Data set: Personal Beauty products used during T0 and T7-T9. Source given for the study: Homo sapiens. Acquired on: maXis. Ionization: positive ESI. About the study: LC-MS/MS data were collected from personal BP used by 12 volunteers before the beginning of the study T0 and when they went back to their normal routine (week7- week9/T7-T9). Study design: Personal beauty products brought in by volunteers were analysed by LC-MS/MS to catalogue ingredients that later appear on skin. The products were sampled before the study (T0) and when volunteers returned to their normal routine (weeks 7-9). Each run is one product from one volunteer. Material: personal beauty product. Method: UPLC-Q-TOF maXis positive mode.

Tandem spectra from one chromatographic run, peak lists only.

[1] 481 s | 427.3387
286.860  20; 306.181  14; 322.312  34; 323.316  20; 324.332  26; 325.397  24; 381.163  15; 425.232  14; 425.279  13; 427.344  100

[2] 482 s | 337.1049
204.870  8; 210.881  28; 258.874  28; 279.168  22; 320.823  25; 337.103  100

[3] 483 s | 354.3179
89.043  50; 95.031  44; 127.098  40; 167.140  36; 211.094  46; 296.156  38; 331.303  100; 332.309  36; 333.295  42; 349.273  35

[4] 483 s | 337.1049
125.033  35; 158.967  9; 212.188  33; 268.109  30; 289.891  34; 299.174  36; 335.181  34; 335.221  30; 337.106  100

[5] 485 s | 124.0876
82.949  36; 99.532  28; 124.089  100

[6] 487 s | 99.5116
89.005  52; 98.005  100; 99.510  64

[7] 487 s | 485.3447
283.927  23; 302.806  24; 307.163  24; 341.242  29; 380.385  100; 380.453  25; 381.390  72; 402.298  29; 483.451  49; 485.343  73

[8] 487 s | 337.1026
141.030  28; 184.206  31; 184.884  22; 204.114  35; 256.862  16; 337.102  100

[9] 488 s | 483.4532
184.898  22; 289.130  24; 380.388  100; 381.395  24; 393.199  27; 423.835  26; 480.390  22; 481.297  26; 481.419  23; 483.453  46

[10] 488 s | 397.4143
158.964  23; 168.037  23; 179.001  20; 199.222  31; 296.295  77; 296.368  23; 352.358  38; 353.369  37; 395.251  21; 397.416  100

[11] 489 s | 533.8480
137.936  100; 171.137  85; 227.197  95; 265.022  83; 295.141  91; 440.898  92; 474.249  85; 531.328  94; 531.372  89; 531.874  91

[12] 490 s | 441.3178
111.054  16; 166.096  16; 184.887  16; 228.819  21; 296.724  21; 376.790  15; 387.113  11; 395.291  11; 399.802  10; 441.319  100

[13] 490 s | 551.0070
115.966  40; 298.886  32; 299.354  40; 359.862  34; 390.818  37; 475.840  32; 484.758  35; 527.486  34; 527.988  100; 528.994  92

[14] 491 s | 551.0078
127.145  61; 154.131  63; 279.902  63; 337.226  58; 451.949  55; 466.321  61; 483.489  54; 528.985  100; 536.998  54; 537.987  70

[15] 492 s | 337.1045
121.103  54; 165.162  42; 201.859  43; 217.124  35; 231.044  37; 253.940  31; 270.297  25; 309.904  28; 316.296  29; 337.102  100

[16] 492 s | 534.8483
82.943  56; 89.060  65; 142.939  49; 173.077  45; 227.201  67; 262.871  54; 311.295  100; 346.218  44; 359.892  63; 423.909  87

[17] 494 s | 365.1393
158.962  28; 164.922  24; 226.968  43; 247.137  20; 253.091  22; 278.282  22; 322.311  36; 327.794  30; 342.169  22; 365.140  100

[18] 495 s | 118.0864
92.888  6; 115.965  16; 118.088  100

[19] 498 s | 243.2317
97.106  9; 103.078  15; 109.114  9; 111.120  12; 117.094  13; 127.149  9; 154.959  10; 162.198  12; 207.141  12; 243.230  100

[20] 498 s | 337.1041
86.065  49; 114.093  32; 135.095  26; 152.004  37; 175.144  27; 177.009  42; 185.902  38; 242.846  23; 315.825  32; 337.104  100

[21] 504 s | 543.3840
225.180  23; 227.200  21; 256.232  19; 281.147  24; 301.714  22; 386.846  25; 402.732  19; 540.366  21; 541.416  19; 543.386  100

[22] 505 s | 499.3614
89.060  18; 133.090  17; 233.024  18; 328.791  16; 358.291  17; 394.405  73; 395.406  45; 397.476  16; 435.754  19; 499.362  100

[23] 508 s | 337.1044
132.989  14; 167.047  25; 168.042  30; 212.127  16; 260.113  20; 268.308  22; 296.916  14; 312.022  15; 335.326  15; 337.105  100

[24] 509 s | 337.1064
125.033  58; 127.171  42; 195.002  59; 219.056  23; 251.998  48; 267.205  54; 314.887  31; 321.393  19; 322.331  19; 337.102  100

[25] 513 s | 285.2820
97.066  76; 116.988  86; 146.135  86; 148.958  70; 184.168  72; 228.888  69; 233.887  66; 240.227  100; 243.889  85; 251.906  96

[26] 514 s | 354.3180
99.065  31; 112.848  31; 127.097  39; 294.851  29; 313.290  48; 331.306  100; 332.304  41; 338.366  46; 351.841  29; 354.320  86

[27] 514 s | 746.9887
89.060  61; 227.200  100; 228.199  78; 327.139  49; 406.740  46; 437.237  47; 578.260  49; 596.374  61; 682.390  46; 738.968  51

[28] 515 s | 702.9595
177.142  26; 183.174  20; 227.072  19; 227.201  100; 250.187  23; 285.142  23; 287.151  20; 303.124  19; 448.263  19; 551.356  19

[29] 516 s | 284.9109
98.960  47; 192.879  39; 203.898  43; 230.884  39; 240.231  100; 243.875  39; 244.236  45; 261.890  40; 281.898  44; 283.225  60

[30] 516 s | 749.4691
172.137  44; 199.171  47; 255.226  42; 303.190  42; 331.175  42; 481.271  40; 747.011  46; 747.494  42; 747.945  49; 749.464  100

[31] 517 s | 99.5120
88.007  81; 97.012  58; 99.514  100

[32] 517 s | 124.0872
81.093  13; 124.086  100

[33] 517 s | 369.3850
158.974  81; 218.027  76; 261.224  70; 267.764  100; 268.298  72; 322.306  67; 322.349  79; 324.331  76; 367.363  72; 369.388  77

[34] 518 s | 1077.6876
171.139  47; 175.150  38; 200.174  35; 227.195  31; 293.156  43; 371.817  29; 565.600  31; 665.447  33; 890.213  32; 1077.684  100

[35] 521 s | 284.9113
179.084  48; 181.047  46; 183.166  59; 233.896  46; 234.894  45; 240.231  94; 243.887  43; 256.894  44; 261.897  100; 279.908  53

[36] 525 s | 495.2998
155.033  19; 171.056  14; 268.268  15; 273.178  15; 394.407  20; 430.920  20; 466.905  16; 489.804  16; 490.064  15; 495.299  100

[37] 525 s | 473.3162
80.949  62; 90.978  59; 191.063  75; 284.833  50; 361.192  100; 384.765  55; 414.270  51; 417.249  61; 429.036  59; 473.322  66

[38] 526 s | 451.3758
190.904  57; 240.232  100; 254.243  97; 254.294  80; 261.011  63; 282.900  67; 307.187  72; 383.172  61; 407.333  64; 413.334  70

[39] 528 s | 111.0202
78.999  61; 79.999  100; 88.018  82; 97.009  70; 99.949  51; 100.011  27; 104.959  21; 106.017  69

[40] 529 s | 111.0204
88.003  100; 93.041  39; 97.008  44; 98.005  62; 99.013  66; 100.011  63; 101.009  46; 106.011  53

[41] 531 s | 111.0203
78.999  30; 84.010  27; 88.005  30; 89.001  37; 97.010  81; 98.009  57; 100.013  33; 101.011  38; 105.012  28; 109.020  100

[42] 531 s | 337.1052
128.103  41; 142.121  55; 175.205  5; 226.225  38; 239.056  48; 254.240  25; 277.178  40; 295.018  39; 337.106  100

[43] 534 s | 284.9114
192.879  51; 220.877  49; 228.896  100; 230.868  50; 231.906  57; 240.240  88; 241.242  65; 245.880  52; 256.885  55; 279.904  84

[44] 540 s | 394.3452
90.980  26; 136.074  20; 172.098  18; 280.967  35; 314.206  22; 322.252  19; 351.856  25; 352.354  57; 353.835  26; 394.348  100

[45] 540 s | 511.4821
186.928  13; 231.812  14; 245.801  14; 334.809  14; 381.799  15; 408.417  100; 409.424  14; 426.789  17; 469.384  15; 489.805  27

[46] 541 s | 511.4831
151.013  16; 162.923  14; 188.879  12; 233.805  12; 407.409  12; 408.419  100; 409.419  35; 424.801  13; 489.808  18; 511.485  47

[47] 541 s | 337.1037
97.104  46; 121.103  24; 151.147  27; 168.035  25; 202.875  22; 263.174  25; 292.877  24; 303.314  27; 313.871  23; 337.106  100

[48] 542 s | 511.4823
80.946  9; 160.126  9; 181.947  8; 214.991  8; 408.420  100; 409.424  38; 441.299  8; 469.373  15; 489.807  16; 511.478  33

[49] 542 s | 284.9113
120.092  25; 192.870  25; 230.861  26; 238.880  28; 240.233  27; 251.162  34; 256.884  38; 261.893  100; 262.892  27; 263.858  28

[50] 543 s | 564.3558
109.101  12; 212.132  11; 227.201  24; 257.248  13; 264.272  11; 471.038  11; 561.833  11; 561.875  17; 562.380  13; 564.353  100

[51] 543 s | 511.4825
184.890  16; 408.421  100; 409.421  40; 409.491  8; 424.732  9; 469.374  10; 473.327  8; 487.819  10; 489.811  13; 511.479  34

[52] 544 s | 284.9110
115.963  67; 182.892  53; 233.902  67; 235.898  87; 236.060  53; 240.236  84; 243.891  97; 245.882  58; 261.889  100; 279.905  62

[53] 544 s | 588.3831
113.951  26; 182.105  27; 227.202  100; 228.207  36; 442.318  30; 585.904  45; 586.372  39; 586.406  40; 586.863  43; 588.388  94

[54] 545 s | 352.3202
116.988  29; 126.093  100; 165.113  32; 190.904  37; 240.136  28; 284.836  41; 288.856  40; 310.198  36; 312.134  26; 352.319  49

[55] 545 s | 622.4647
150.917  13; 184.892  12; 190.902  21; 216.923  12; 230.087  13; 267.302  13; 303.831  13; 393.214  14; 588.897  13; 622.463  100

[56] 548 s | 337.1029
93.066  33; 109.101  35; 140.073  38; 190.903  28; 203.053  33; 208.910  36; 268.092  34; 276.926  33; 321.300  32; 337.100  100

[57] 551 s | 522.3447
95.085  48; 190.903  94; 226.952  46; 325.845  43; 333.850  47; 356.056  43; 492.721  41; 515.727  40; 520.310  38; 522.340  100

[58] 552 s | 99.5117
88.501  30; 88.999  41; 99.514  100

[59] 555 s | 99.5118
80.921  9; 88.505  100

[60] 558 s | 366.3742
109.114  37; 121.105  37; 199.963  45; 200.053  38; 244.183  40; 298.336  46; 310.307  38; 322.335  39; 331.330  75; 366.373  100

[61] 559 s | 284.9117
80.948  64; 82.947  62; 148.965  96; 220.870  100; 230.881  66; 233.899  69; 240.233  72; 261.895  99; 261.921  69; 281.910  60

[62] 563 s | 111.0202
88.005  90; 97.010  100; 98.001  45; 100.014  74; 100.957  32; 102.021  25; 106.017  32; 107.015  41; 109.014  36; 109.037  44

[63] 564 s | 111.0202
88.002  95; 97.008  100; 98.007  99; 100.013  41; 102.902  12; 106.017  40; 107.014  54; 108.954  25; 109.020  36

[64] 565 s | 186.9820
117.130  44; 118.970  100; 119.975  42; 134.963  40; 141.981  42; 145.957  82; 145.988  43; 150.959  44; 164.006  49; 181.978  52

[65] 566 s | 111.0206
88.005  92; 98.007  100; 99.961  10; 106.019  82; 106.048  22; 109.147  22

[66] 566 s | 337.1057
168.036  23; 181.157  23; 183.956  30; 254.856  22; 266.838  26; 337.107  100

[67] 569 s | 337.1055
101.061  43; 107.067  30; 184.884  28; 188.909  34; 260.867  22; 269.099  25; 277.148  23; 335.133  39; 335.173  19; 337.105  100

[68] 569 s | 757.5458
97.066  65; 108.086  74; 227.198  81; 570.370  62; 578.389  52; 621.941  69; 737.812  52; 755.483  100; 755.591  65; 755.967  79

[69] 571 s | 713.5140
175.034  25; 206.875  23; 323.206  21; 476.867  20; 497.011  21; 575.414  22; 598.648  23; 632.336  19; 710.567  20; 713.510  100

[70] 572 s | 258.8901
80.962  29; 90.976  81; 191.060  32; 203.073  27; 229.144  21; 235.898  100; 253.905  32; 257.172  41; 257.264  19

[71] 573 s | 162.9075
100.957  21; 114.955  21; 117.962  23; 120.075  4; 132.966  19; 133.134  7; 143.961  29; 145.957  16; 162.906  100

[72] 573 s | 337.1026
82.945  83; 89.069  85; 90.978  100; 138.057  88; 162.901  56; 167.178  74; 238.869  33; 276.880  67; 319.301  42; 321.347  59

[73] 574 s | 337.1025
90.976  36; 135.004  40; 168.036  69; 170.994  36; 190.931  39; 196.919  38; 208.916  47; 296.159  40; 335.182  35; 337.104  100

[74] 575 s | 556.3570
107.965  33; 183.176  27; 193.049  28; 282.807  29; 343.774  32; 345.763  46; 357.224  35; 388.937  30; 553.875  46; 556.357  100

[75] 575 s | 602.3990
190.902  66; 227.203  100; 255.232  56; 331.146  61; 352.901  65; 358.965  58; 388.867  70; 424.757  60; 599.911  91; 602.403  95

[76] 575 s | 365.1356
80.948  46; 145.096  61; 183.942  41; 184.891  69; 226.962  100; 296.868  26; 300.900  78; 322.310  46; 363.242  51

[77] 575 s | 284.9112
116.973  100; 192.874  50; 216.922  48; 222.871  45; 226.967  57; 241.237  55; 243.885  78; 245.888  50; 259.876  60; 261.890  96

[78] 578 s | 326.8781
90.977  82; 109.097  42; 158.966  100; 243.883  39; 244.886  39; 263.896  49; 279.908  43; 283.878  48; 304.913  36; 325.189  39

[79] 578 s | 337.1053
135.003  43; 148.086  36; 158.963  50; 162.921  62; 168.036  41; 184.887  48; 191.080  39; 191.905  41; 269.067  51; 337.106  100

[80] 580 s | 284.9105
147.091  51; 192.878  100; 216.924  87; 233.899  48; 236.891  52; 240.230  49; 243.916  45; 244.885  59; 279.914  48; 281.901  50

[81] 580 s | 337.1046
133.083  22; 168.043  26; 226.905  19; 266.984  20; 269.109  15; 278.982  27; 312.787  19; 334.919  14; 335.195  27; 337.107  100

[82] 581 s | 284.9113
149.019  40; 215.887  40; 216.925  47; 233.146  58; 237.991  45; 240.230  50; 243.860  37; 261.894  100; 279.914  44; 280.901  57

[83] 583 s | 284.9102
116.967  59; 215.890  52; 216.919  53; 218.933  38; 233.901  85; 235.897  37; 240.240  65; 257.890  40; 261.897  100; 268.142  48

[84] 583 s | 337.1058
78.015  25; 111.117  29; 164.055  23; 184.895  28; 190.899  25; 212.211  18; 289.878  23; 300.814  17; 310.899  19; 337.107  100

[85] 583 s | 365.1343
90.978  56; 184.887  48; 195.972  40; 227.909  48; 252.877  64; 258.817  46; 337.891  40; 347.285  50; 363.174  47; 365.138  100

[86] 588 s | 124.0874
105.954  8; 124.087  100

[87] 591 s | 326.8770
90.977  100; 158.966  99; 190.020  44; 217.881  41; 229.896  48; 243.892  57; 258.884  45; 261.900  62; 284.142  53; 310.157  40

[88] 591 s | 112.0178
89.003  48; 97.012  48; 100.013  100; 100.072  15; 100.939  29; 106.015  42

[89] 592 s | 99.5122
83.087  87; 88.505  68; 97.012  24; 99.512  100

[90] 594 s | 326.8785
90.977  100; 158.965  62; 190.901  27; 234.855  26; 235.898  23; 238.878  25; 240.913  28; 262.069  23; 265.926  32; 325.272  30

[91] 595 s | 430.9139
82.947  27; 90.976  32; 125.006  24; 158.965  48; 176.948  33; 226.951  100; 242.843  23; 246.971  26; 380.798  22; 389.278  29

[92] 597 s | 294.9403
80.951  25; 90.977  100; 127.073  24; 158.964  42; 172.082  30; 180.072  14; 197.126  18; 226.951  97; 293.122  18; 293.170  21

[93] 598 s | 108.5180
77.108  22; 87.002  21; 88.003  17; 89.009  35; 90.951  17; 92.953  17; 96.010  22; 98.012  100; 99.124  6; 100.015  39

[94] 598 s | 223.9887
114.958  63; 127.973  33; 137.965  42; 140.997  42; 143.959  92; 155.977  54; 161.971  100; 182.960  33; 184.986  48; 200.970  82

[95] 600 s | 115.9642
74.937  22; 83.929  28; 94.033  46; 96.992  44; 97.958  41; 97.995  44; 98.011  33; 98.985  37; 105.012  12; 115.965  100

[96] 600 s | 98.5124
74.937  6; 77.998  19; 78.996  9; 79.017  14; 86.008  9; 87.004  100; 88.003  15; 88.023  15; 96.009  50; 97.011  23

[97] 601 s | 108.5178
84.951  14; 86.007  16; 87.003  100; 90.945  12; 95.012  17; 96.010  34; 97.009  14; 98.015  48; 100.013  12; 105.019  12

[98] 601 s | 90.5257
78.000  9; 79.018  22; 87.004  44; 88.005  13; 88.023  100; 88.092  4; 89.003  12; 89.018  11

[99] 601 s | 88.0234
79.015  100; 86.007  24

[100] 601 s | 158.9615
97.967  63; 113.963  53; 115.981  17; 117.936  19; 128.950  31; 141.959  100; 142.097  13; 146.961  17; 147.972  14; 158.960  13

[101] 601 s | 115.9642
97.954  82; 98.965  63; 99.945  33; 102.940  34; 113.965  56; 115.963  100

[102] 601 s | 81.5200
79.020  100
